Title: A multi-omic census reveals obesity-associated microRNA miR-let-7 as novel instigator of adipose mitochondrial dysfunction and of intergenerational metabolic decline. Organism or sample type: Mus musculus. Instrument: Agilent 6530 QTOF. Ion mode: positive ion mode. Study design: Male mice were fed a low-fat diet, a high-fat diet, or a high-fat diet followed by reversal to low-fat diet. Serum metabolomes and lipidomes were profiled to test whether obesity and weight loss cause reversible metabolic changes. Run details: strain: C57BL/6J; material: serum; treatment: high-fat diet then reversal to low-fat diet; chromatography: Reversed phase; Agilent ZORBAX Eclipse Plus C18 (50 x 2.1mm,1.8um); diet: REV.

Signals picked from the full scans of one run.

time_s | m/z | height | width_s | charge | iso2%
576 | 152.948 | 7.3e2 | 5 | - | -
576 | 92.007 | 1.5e3 | 2 | - | -
576 | 90.585 | 1.2e3 | 3 | - | -
576 | 270.922 | 8.3e2 | 3 | - | -
576 | 147.113 | 7.4e2 | 3 | - | -
577 | 140.962 | 3.2e3 | 8 | - | -
577 | 168.015 | 8.8e2 | 6 | - | -
577 | 129.978 | 7.9e2 | 7 | - | -
577 | 181.987 | 1.9e3 | 7 | - | -
577 | 89.008 | 1.4e3 | 3 | - | -
577 | 201.977 | 8.3e2 | 3 | - | -
577 | 248.867 | 7.3e2 | 4 | - | -
577 | 271.916 | 4.1e3 | 8 | - | -
577 | 193.978 | 6.7e2 | 2 | - | -
578 | 133.972 | 1.5e3 | 5 | - | -
578 | 230.891 | 2.8e3 | 6 | - | -
578 | 278.147 | 7.8e2 | 4 | - | -
578 | 246.864 | 2.1e3 | 2 | - | -
578 | 286.891 | 1.2e3 | 5 | - | -
578 | 87.510 | 7.5e2 | 6 | - | -
578 | 82.021 | 7.2e2 | 6 | - | -
579 | 178.993 | 8.3e2 | 7 | - | -
579 | 195.994 | 2.4e3 | 9 | - | -
579 | 110.015 | 1.9e3 | 5 | - | -
580 | 147.981 | 8.7e2 | 2 | - | -
580 | 286.896 | 1.1e3 | 8 | - | -
581 | 153.954 | 9.5e2 | 7 | - | -
581 | 417.847 | 7.9e2 | 6 | - | -
581 | 299.900 | 7.2e2 | 4 | - | -
581 | 149.952 | 1.7e3 | 8 | - | -
581 | 246.863 | 3.8e3 | 6 | - | -
582 | 151.949 | 8.8e2 | 9 | - | -
582 | 180.990 | 2.6e3 | 16 | - | -
582 | 304.893 | 1.5e3 | 6 | - | -
582 | 137.965 | 7.6e2 | 9 | - | -
582 | 318.794 | 6.8e2 | 3 | - | -
582 | 172.861 | 6.8e2 | 3 | - | -
582 | 88.510 | 2.2e3 | 16 | - | -
582 | 328.915 | 1.6e3 | 7 | 1 | -
582 | 299.907 | 7.3e2 | 4 | - | -
583 | 295.883 | 9.7e2 | 14 | - | -
583 | 442.305 | 8.3e2 | 3 | - | -
583 | 363.790 | 7.3e2 | 5 | - | -
583 | 200.995 | 1.2e3 | 11 | - | -
583 | 181.990 | 1.0e3 | 4 | - | -
583 | 247.944 | 9.9e2 | 3 | - | -
583 | 89.610 | 8.3e2 | 15 | - | -
583 | 318.789 | 6.9e2 | 5 | - | -
583 | 87.510 | 6.9e2 | 9 | - | -
583 | 159.968 | 1.7e3 | 9 | - | -
583 | 285.895 | 1.6e3 | 5 | - | -
583 | 244.866 | 7.6e2 | 2 | - | -
584 | 109.946 | 2.3e3 | 10 | - | -
584 | 151.035 | 7.4e2 | 2 | - | -
584 | 68.995 | 3.7e3 | 16 | - | -
584 | 139.964 | 3.6e3 | 16 | - | -
584 | 56.943 | 1.7e3 | 16 | - | -
584 | 95.970 | 1.1e3 | 3 | - | -
584 | 190.975 | 7.5e2 | 3 | - | -
585 | 89.583 | 1.5e3 | 18 | - | -
585 | 100.933 | 1.2e3 | 14 | - | -
586 | 133.927 | 3.9e3 | 3 | - | -
586 | 277.861 | 2.5e3 | 3 | - | -
586 | 279.861 | 1.2e3 | 2 | - | -
586 | 129.934 | 9.2e2 | 2 | - | -
586 | 118.909 | 8.7e2 | 3 | - | -
586 | 59.061 | 8.1e2 | 2 | - | -
586 | 90.904 | 1.3e3 | 3 | - | -
586 | 170.964 | 1.1e3 | 2 | - | -
586 | 116.975 | 8.3e2 | 5 | - | -
586 | 145.971 | 8.9e2 | 3 | - | -
586 | 310.855 | 6.9e2 | 2 | - | -
587 | 294.867 | 6.9e2 | 3 | - | -
588 | 258.888 | 1.9e3 | 6 | - | -
588 | 282.910 | 1.5e3 | 3 | - | -
588 | 201.980 | 1.0e3 | 7 | - | -
588 | 420.321 | 8.8e2 | 4 | - | -
588 | 123.967 | 6.8e2 | 2 | - | -
588 | 142.055 | 2.3e3 | 8 | - | -
588 | 241.885 | 2.0e3 | 3 | - | -
588 | 299.914 | 1.1e3 | 4 | - | -
588 | 156.966 | 1.1e3 | 2 | - | -
588 | 289.891 | 7.8e2 | 9 | - | -
588 | 91.008 | 7.0e2 | 7 | - | -
589 | 120.969 | 6.9e2 | 6 | - | -
589 | 304.893 | 1.0e3 | 10 | - | -
589 | 183.988 | 3.1e3 | 7 | - | -
589 | 108.962 | 2.1e3 | 18 | - | -
589 | 285.895 | 1.2e3 | 9 | - | -
589 | 117.937 | 7.6e2 | 11 | - | -
590 | 109.949 | 1.5e3 | 8 | - | -
590 | 363.788 | 6.9e2 | 2 | - | -
590 | 199.982 | 1.8e3 | 3 | - | -
591 | 109.945 | 1.9e3 | 3 | - | -
591 | 150.989 | 7.6e2 | 10 | - | -
591 | 159.967 | 1.7e3 | 13 | - | -
591 | 99.970 | 9.3e2 | 3 | - | -
592 | 67.935 | 6.7e2 | 14 | - | -
592 | 142.086 | 1.1e3 | 5 | - | -
593 | 181.990 | 7.0e2 | 5 | - | -
593 | 247.944 | 1.3e3 | 9 | - | -
594 | 288.896 | 9.7e2 | 3 | - | -
594 | 236.938 | 7.0e2 | 3 | - | -
594 | 271.918 | 1.2e3 | 8 | - | -
596 | 100.935 | 8.5e2 | 5 | - | -
596 | 137.965 | 6.8e2 | 3 | - | -
596 | 199.987 | 1.2e3 | 5 | - | -
596 | 419.314 | 1.1e3 | 4 | - | -
596 | 200.993 | 7.4e2 | 6 | - | -
597 | 151.033 | 9.5e2 | 9 | - | -
597 | 200.997 | 7.0e2 | 3 | - | -
600 | 117.934 | 8.8e2 | 9 | - | -
